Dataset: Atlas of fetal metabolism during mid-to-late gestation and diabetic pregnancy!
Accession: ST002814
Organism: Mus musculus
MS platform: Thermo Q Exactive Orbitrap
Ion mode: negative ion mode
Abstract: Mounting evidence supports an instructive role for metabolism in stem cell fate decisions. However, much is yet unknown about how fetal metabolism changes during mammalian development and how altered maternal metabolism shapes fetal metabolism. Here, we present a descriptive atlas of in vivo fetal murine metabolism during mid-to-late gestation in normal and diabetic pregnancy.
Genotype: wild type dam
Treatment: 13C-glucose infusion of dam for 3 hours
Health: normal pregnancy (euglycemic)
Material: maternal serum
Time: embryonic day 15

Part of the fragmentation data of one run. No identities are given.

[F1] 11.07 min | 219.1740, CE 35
<x>219.174 219.139 219.258 219.219 219.077</x>
<relInt>1.000 0.015 0.015 0.010 0.007</relInt>

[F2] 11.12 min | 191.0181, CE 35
<x>111.007 85.028 87.007 112.011 117.018 129.018 173.007 154.997 191.018 72.992 73.028 88.011 86.031 57.033 174.011 101.023 110.978 111.041 156.000 118.021 130.021 99.007</x>
<relInt>1.000 0.366 0.315 0.145 0.096 0.088 0.086 0.075 0.068 0.061 0.059 0.033 0.032 0.026 0.016 0.016 0.015 0.014 0.014 0.012 0.011 0.011</relInt>

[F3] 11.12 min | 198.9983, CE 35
<x>128.995 68.994 58.992 146.986 78.957 130.991 129.037 128.958 90.974</x>
<relInt>1.000 0.267 0.224 0.147 0.051 0.021 0.017 0.017 0.012</relInt>

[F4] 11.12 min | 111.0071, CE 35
<x>111.007 67.017 83.012 69.012</x>
<relInt>1.000 0.275 0.079 0.071</relInt>

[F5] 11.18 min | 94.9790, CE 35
<x>76.968 94.979 76.948</x>
<relInt>1.000 0.646 0.010</relInt>

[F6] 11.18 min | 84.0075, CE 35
<x>71.419 61.872 67.385 54.567</x>
<relInt>1.000 0.979 0.882 0.856</relInt>

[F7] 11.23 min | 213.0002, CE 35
<x>87.007 127.000 86.968 72.992 117.017 150.999 99.007 194.991 123.005 111.008 73.028 78.958 64.969 64.999 55.971 63.924</x>
<relInt>1.000 0.251 0.233 0.143 0.126 0.111 0.107 0.067 0.046 0.036 0.031 0.028 0.026 0.019 0.019 0.018</relInt>

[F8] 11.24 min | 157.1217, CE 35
<x>157.122 113.059 78.957 134.971 82.034</x>
<relInt>1.000 0.061 0.039 0.027 0.025</relInt>

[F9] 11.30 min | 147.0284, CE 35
<x>147.028 87.007 129.017 85.028 75.984 97.861</x>
<relInt>1.000 0.610 0.596 0.540 0.309 0.276</relInt>

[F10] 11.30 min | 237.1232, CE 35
<x>237.123 166.052 193.133 78.957 218.909 159.892 125.848 148.983 131.081 59.012 50.015</x>
<relInt>1.000 0.179 0.158 0.062 0.062 0.024 0.022 0.021 0.020 0.020 0.017</relInt>

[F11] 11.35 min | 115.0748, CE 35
<x>71.012 115.075 71.049 68.994 101.121 96.912 68.080 103.051</x>
<relInt>1.000 0.390 0.187 0.119 0.054 0.053 0.052 0.051</relInt>

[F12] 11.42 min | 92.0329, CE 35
<x>92.033 73.010 81.890 75.989 76.037</x>
<relInt>1.000 0.078 0.052 0.050 0.037</relInt>

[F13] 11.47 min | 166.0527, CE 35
<x>166.053 79.956 68.994 122.966 140.976 80.964 60.991 122.031 56.994</x>
<relInt>1.000 0.333 0.131 0.065 0.032 0.024 0.013 0.010 0.007</relInt>

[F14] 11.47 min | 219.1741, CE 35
<x>219.174 78.957</x>
<relInt>1.000 0.007</relInt>

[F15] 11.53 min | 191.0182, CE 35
<x>111.007 87.007 85.028 112.010 129.018 191.018 88.010 86.031 57.033 110.976 173.007 130.021 154.997</x>
<relInt>1.000 0.479 0.317 0.148 0.072 0.061 0.049 0.033 0.028 0.017 0.015 0.013 0.011</relInt>

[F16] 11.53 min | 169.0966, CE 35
<x>169.097 142.122 87.007 125.096 155.915 114.046 54.003</x>
<relInt>1.000 0.289 0.215 0.121 0.120 0.095 0.094</relInt>

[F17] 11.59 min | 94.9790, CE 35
<x>76.968 94.979</x>
<relInt>1.000 0.599</relInt>

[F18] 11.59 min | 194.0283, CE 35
<x>114.017 96.968 113.014 176.927 89.014 87.035 88.010 78.958 88.038 90.017 176.894 115.020 194.028 87.007 112.010 76.969 59.040 154.958 176.018 132.027 86.031</x>
<relInt>1.000 0.928 0.557 0.377 0.325 0.294 0.238 0.219 0.149 0.120 0.119 0.091 0.082 0.056 0.049 0.045 0.045 0.044 0.042 0.042 0.037</relInt>

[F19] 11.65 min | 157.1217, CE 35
<x>157.122 113.059 140.106 134.971 107.979 106.965 114.953</x>
<relInt>1.000 0.060 0.043 0.037 0.033 0.030 0.029</relInt>

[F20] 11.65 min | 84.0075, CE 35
<x>61.795 59.964 56.142</x>
<relInt>1.000 0.905 0.768</relInt>

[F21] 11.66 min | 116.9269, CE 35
<x>116.927 60.992 99.924 72.968 73.028 59.012</x>
<relInt>1.000 0.332 0.167 0.116 0.114 0.019</relInt>

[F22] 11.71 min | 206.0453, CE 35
<x>166.053 79.956 188.939 56.994</x>
<relInt>1.000 0.073 0.054 0.025</relInt>

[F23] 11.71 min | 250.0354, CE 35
<x>166.053 214.925 79.956 214.838 166.105 62.957</x>
<relInt>1.000 0.084 0.024 0.022 0.020 0.016</relInt>

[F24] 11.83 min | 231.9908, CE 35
<x>152.034 108.044 231.991 79.956 150.019 169.054 192.019 70.057</x>
<relInt>1.000 0.206 0.124 0.031 0.026 0.017 0.017 0.016</relInt>

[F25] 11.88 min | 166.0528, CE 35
<x>166.053 79.956 68.994 122.966 140.976 80.964 60.992 122.031 56.994</x>
<relInt>1.000 0.371 0.123 0.051 0.028 0.027 0.014 0.013 0.006</relInt>

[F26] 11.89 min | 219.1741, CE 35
<x>219.174 219.089 219.138 219.197 219.219 219.251 219.272</x>
<relInt>1.000 0.014 0.012 0.007 0.006 0.006 0.005</relInt>

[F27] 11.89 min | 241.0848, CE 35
<x>145.097 225.024 214.909 93.016 226.875 168.143</x>
<relInt>1.000 0.075 0.058 0.033 0.033 0.026</relInt>

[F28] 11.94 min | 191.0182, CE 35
<x>111.007 87.007 85.028 112.011 129.018 191.018 88.010 86.031 57.033 110.977 173.008 111.042 130.997</x>
<relInt>1.000 0.515 0.324 0.128 0.065 0.065 0.041 0.035 0.030 0.018 0.012 0.012 0.011</relInt>

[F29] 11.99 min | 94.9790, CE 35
<x>76.968 94.979 77.968</x>
<relInt>1.000 0.619 0.013</relInt>

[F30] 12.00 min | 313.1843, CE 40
<x>145.096 145.048 145.073 145.138</x>
<relInt>1.000 0.016 0.013 0.012</relInt>

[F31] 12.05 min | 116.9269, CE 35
<x>116.927 99.924 60.992 73.028 72.968 100.924</x>
<relInt>1.000 0.169 0.039 0.032 0.022 0.007</relInt>

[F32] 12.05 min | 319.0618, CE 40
<x>145.097 154.946 172.956 145.052 145.148</x>
<relInt>1.000 0.307 0.129 0.015 0.011</relInt>

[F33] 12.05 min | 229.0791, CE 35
<x>145.097 181.058 185.089 199.069 225.048 163.047 141.065 229.079 143.081 165.063 145.051 183.073 145.148 72.007 223.105 86.968</x>
<relInt>1.000 0.305 0.203 0.079 0.075 0.064 0.041 0.040 0.021 0.019 0.016 0.015 0.012 0.011 0.010 0.010</relInt>

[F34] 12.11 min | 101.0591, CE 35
<x>56.994 101.059 60.992 99.041 73.028 71.012 57.033 90.113 87.885</x>
<relInt>1.000 0.991 0.569 0.048 0.032 0.026 0.018 0.017 0.015</relInt>

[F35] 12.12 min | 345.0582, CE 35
<x>145.097 146.100 332.191 225.131 241.736</x>
<relInt>1.000 0.389 0.125 0.110 0.099</relInt>

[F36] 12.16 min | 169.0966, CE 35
<x>169.097 125.095 71.012 142.122 135.003 140.069</x>
<relInt>1.000 0.084 0.055 0.041 0.029 0.029</relInt>

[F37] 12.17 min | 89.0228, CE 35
<x>89.023 59.012 71.012 73.010 50.923</x>
<relInt>1.000 0.038 0.028 0.026 0.012</relInt>

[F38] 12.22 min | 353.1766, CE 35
<x>145.097 181.058 185.089 225.047 199.069 313.185 141.065 229.079 163.048 183.073 112.000 232.121</x>
<relInt>1.000 0.169 0.098 0.041 0.038 0.031 0.027 0.018 0.014 0.013 0.012 0.011</relInt>

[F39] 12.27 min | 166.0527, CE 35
<x>166.053 79.956 68.994 122.966 80.964 140.977 60.991 122.031</x>
<relInt>1.000 0.352 0.148 0.038 0.035 0.018 0.011 0.009</relInt>

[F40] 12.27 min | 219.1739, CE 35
<x>219.174 219.263 219.129 219.098</x>
<relInt>1.000 0.012 0.012 0.008</relInt>

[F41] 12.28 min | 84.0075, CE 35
<x>53.054 74.245 51.775 61.157 60.039 64.501 57.329</x>
<relInt>1.000 0.958 0.928 0.920 0.916 0.858 0.812</relInt>

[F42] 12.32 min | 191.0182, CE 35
<x>111.007 87.007 85.028 112.010 191.018 129.018 88.010 57.033 86.031 173.008 110.975 111.035</x>
<relInt>1.000 0.468 0.304 0.125 0.081 0.057 0.038 0.032 0.031 0.018 0.018 0.011</relInt>

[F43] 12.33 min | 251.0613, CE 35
<x>145.097 214.925 232.935 181.058 203.040 167.055 172.812 66.923 54.939</x>
<relInt>1.000 0.309 0.083 0.040 0.035 0.020 0.018 0.016 0.016</relInt>

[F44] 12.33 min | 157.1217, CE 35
<x>157.122 113.059 116.927 113.096 78.957</x>
<relInt>1.000 0.083 0.044 0.029 0.023</relInt>

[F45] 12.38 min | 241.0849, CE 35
<x>145.097 225.024 144.028 197.154</x>
<relInt>1.000 0.050 0.045 0.033</relInt>

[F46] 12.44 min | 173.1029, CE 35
<x>131.081 154.946 173.103 156.076 132.084 131.118 114.054 131.038 154.958 131.060</x>
<relInt>1.000 0.060 0.054 0.033 0.032 0.017 0.015 0.013 0.012 0.010</relInt>

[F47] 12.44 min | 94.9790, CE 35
<x>76.968 94.979 77.968</x>
<relInt>1.000 0.634 0.010</relInt>

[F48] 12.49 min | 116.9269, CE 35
<x>116.927 99.924 60.992 73.028 72.968 59.012 99.007 100.924 91.012</x>
<relInt>1.000 0.168 0.138 0.065 0.051 0.010 0.009 0.008 0.006</relInt>

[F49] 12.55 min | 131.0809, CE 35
<x>131.081 87.043 88.039 59.012 127.997 69.959</x>
<relInt>1.000 0.039 0.014 0.012 0.011 0.010</relInt>

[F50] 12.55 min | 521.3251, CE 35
<x>173.103 131.081 156.076 173.043 173.127 173.072</x>
<relInt>1.000 0.299 0.023 0.016 0.015 0.013</relInt>

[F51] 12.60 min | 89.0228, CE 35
<x>89.023 71.012 59.012 73.010 75.104</x>
<relInt>1.000 0.038 0.027 0.020 0.013</relInt>

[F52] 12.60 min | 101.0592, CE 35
<x>56.994 101.059 60.992 99.041 73.028 70.907 87.908 57.033 58.028 62.994</x>
<relInt>1.000 0.921 0.579 0.043 0.024 0.014 0.014 0.013 0.012 0.012</relInt>

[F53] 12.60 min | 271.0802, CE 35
<x>96.968 78.957 96.942 96.991 96.996 217.185 229.945 237.771</x>
<relInt>1.000 0.184 0.019 0.014 0.012 0.010 0.010 0.010</relInt>

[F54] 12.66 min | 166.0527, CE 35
<x>166.053 79.956 68.994 80.964 122.966 122.031 140.977 60.992 136.051 79.935 122.958</x>
<relInt>1.000 0.349 0.182 0.034 0.028 0.019 0.011 0.009 0.008 0.006 0.005</relInt>

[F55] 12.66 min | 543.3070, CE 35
<x>173.103 131.081 156.076 96.968 176.934 173.165 173.045 334.920 194.944</x>
<relInt>1.000 0.497 0.044 0.026 0.025 0.014 0.013 0.011 0.011</relInt>

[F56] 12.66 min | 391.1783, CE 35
<x>178.058 195.085 131.081 173.103 96.968 198.917 178.035 183.918 96.959 242.296 155.015 246.056 194.940</x>
<relInt>1.000 0.212 0.151 0.096 0.043 0.021 0.019 0.017 0.015 0.013 0.013 0.013 0.012</relInt>

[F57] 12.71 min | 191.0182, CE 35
<x>111.007 87.007 85.028 112.010 191.018 129.018 88.011 57.033 86.031 110.977 173.007</x>
<relInt>1.000 0.512 0.321 0.115 0.068 0.060 0.041 0.032 0.031 0.019 0.014</relInt>

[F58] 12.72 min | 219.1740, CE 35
<x>219.174 219.091 219.210 219.272 219.250</x>
<relInt>1.000 0.012 0.008 0.006 0.005</relInt>

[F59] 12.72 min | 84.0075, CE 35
<x>76.056 60.126 78.041 53.865 66.972</x>
<relInt>1.000 0.984 0.939 0.845 0.838</relInt>

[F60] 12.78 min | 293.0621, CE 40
<x>96.968 131.081 78.957 221.154 173.103 236.104 96.958 220.145 156.076 235.120 50.953</x>
<relInt>1.000 0.896 0.332 0.194 0.186 0.135 0.134 0.103 0.054 0.045 0.021</relInt>
